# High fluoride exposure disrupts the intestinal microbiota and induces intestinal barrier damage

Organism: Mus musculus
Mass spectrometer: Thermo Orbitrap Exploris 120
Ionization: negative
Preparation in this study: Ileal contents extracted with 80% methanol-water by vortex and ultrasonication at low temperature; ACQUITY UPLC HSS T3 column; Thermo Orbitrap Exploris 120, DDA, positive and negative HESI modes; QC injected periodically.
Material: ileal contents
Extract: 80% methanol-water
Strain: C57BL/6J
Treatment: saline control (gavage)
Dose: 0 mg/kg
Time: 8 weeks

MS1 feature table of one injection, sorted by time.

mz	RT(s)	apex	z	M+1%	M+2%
359.1520	259	6.0e5	-	-	-
557.7805	259	1.4e6	2	92	-
346.1680	259	1.2e6	-	-	-
384.1477	259	1.0e6	-	-	-
402.1948	259	7.8e5	-	-	-
641.3524	259	1.5e6	-	-	-
564.7882	259	1.1e6	-	-	-
493.7520	259	1.1e6	-	-	-
128.8228	259	7.8e5	-	-	-
89.0242	259	2.9e6	-	-	-
528.7636	260	3.0e6	-	-	-
959.5654	260	1.6e6	-	-	-
276.1269	260	1.1e6	-	-	-
343.1542	260	1.1e6	-	-	-
253.1441	260	5.6e5	-	-	-
920.5539	260	4.1e6	1	53	-
289.1204	260	3.7e6	-	-	-
562.2108	260	8.8e5	-	-	-
326.1061	260	7.5e5	-	-	-
418.2260	260	7.3e5	-	-	-
463.3067	260	6.6e5	-	-	-
565.3023	260	1.7e6	-	-	-
419.2431	260	1.6e6	1	46	-
650.2985	260	1.5e6	1	43	-
905.5619	260	1.2e6	-	-	-
504.7176	260	9.5e5	-	-	-
387.1666	260	6.8e5	-	-	-
811.5348	260	4.9e5	-	-	-
550.2828	261	3.3e6	-	-	-
809.3014	261	2.0e6	1	50	-
225.1128	261	1.1e6	-	-	-
465.2485	261	9.7e5	-	-	-
415.2330	261	9.7e5	-	-	-
930.4867	261	7.4e5	1	74	-
594.2098	261	5.1e5	-	-	-
980.5030	261	4.3e6	1	47	17
581.1321	261	1.4e6	-	-	-
978.4884	261	1.2e6	1	46	-
582.7935	261	9.5e5	-	-	-
963.4223	261	8.6e5	-	-	-
484.2137	261	6.3e5	-	-	-
497.2575	261	2.0e6	-	-	-
405.2632	261	2.0e6	-	-	-
904.5597	261	1.4e6	-	-	-
663.3378	261	1.4e6	1	49	-
316.1580	261	1.1e6	-	-	-
289.6168	261	9.6e5	-	-	-
561.2735	261	9.1e5	-	-	-
431.1367	261	9.0e5	-	-	-
674.2918	261	7.6e5	-	-	-
387.2010	261	6.5e5	-	-	-
367.1768	261	6.5e5	-	-	-
649.3580	261	3.1e6	1	42	-
551.3212	261	2.3e6	1	29	-
585.3273	261	1.6e6	-	-	-
417.2126	261	1.4e6	-	-	-
551.2882	261	1.4e6	-	-	-
572.7810	261	7.1e5	2	59	-
935.3191	261	6.9e5	-	-	-
112.9853	261	6.1e5	-	-	-
153.8682	261	5.0e5	-	-	-
767.3488	261	4.9e5	-	-	-
482.2938	262	1.4e6	-	-	-
441.1756	262	1.3e6	-	-	-
526.2829	262	1.2e6	-	-	-
639.2982	262	9.8e5	-	-	-
509.3106	262	9.5e5	-	-	-
271.1547	262	7.6e5	-	-	-
370.1682	262	6.7e5	-	-	-
677.3462	262	5.3e5	-	-	-
397.1863	262	3.1e6	-	-	-
450.1251	262	2.1e6	-	-	-
944.5013	262	1.3e6	1	50	-
430.1898	262	1.3e6	-	-	-
544.2659	262	1.0e6	-	-	-
477.7205	262	1.0e6	-	-	-
486.7439	262	9.4e5	-	-	-
721.2128	262	8.8e5	1	55	-
440.2101	262	6.2e5	-	-	-
751.2587	262	6.0e5	-	-	-
526.2564	262	5.9e5	-	-	-
625.3575	262	5.1e5	-	-	-
269.1751	262	3.1e6	1	17	-
511.7267	262	2.4e6	-	-	-
390.1945	262	1.5e6	1	26	-
425.2535	262	1.4e6	-	-	-
558.3092	262	9.3e5	-	-	-
621.7979	262	5.6e5	2	88	-
379.2477	262	5.6e5	-	-	-
901.2903	262	5.5e5	-	-	-
540.2994	263	2.2e6	1	33	-
529.1375	263	1.4e6	1	37	-
461.1261	263	1.2e6	1	41	-
876.4921	263	9.9e5	1	72	-
934.5327	263	6.7e5	1	62	-
369.1912	263	6.0e5	-	-	-
135.8945	263	5.8e5	-	-	-
359.1856	263	5.4e5	-	-	-
96.9599	263	5.1e5	-	-	-
464.3008	263	3.3e6	-	-	-
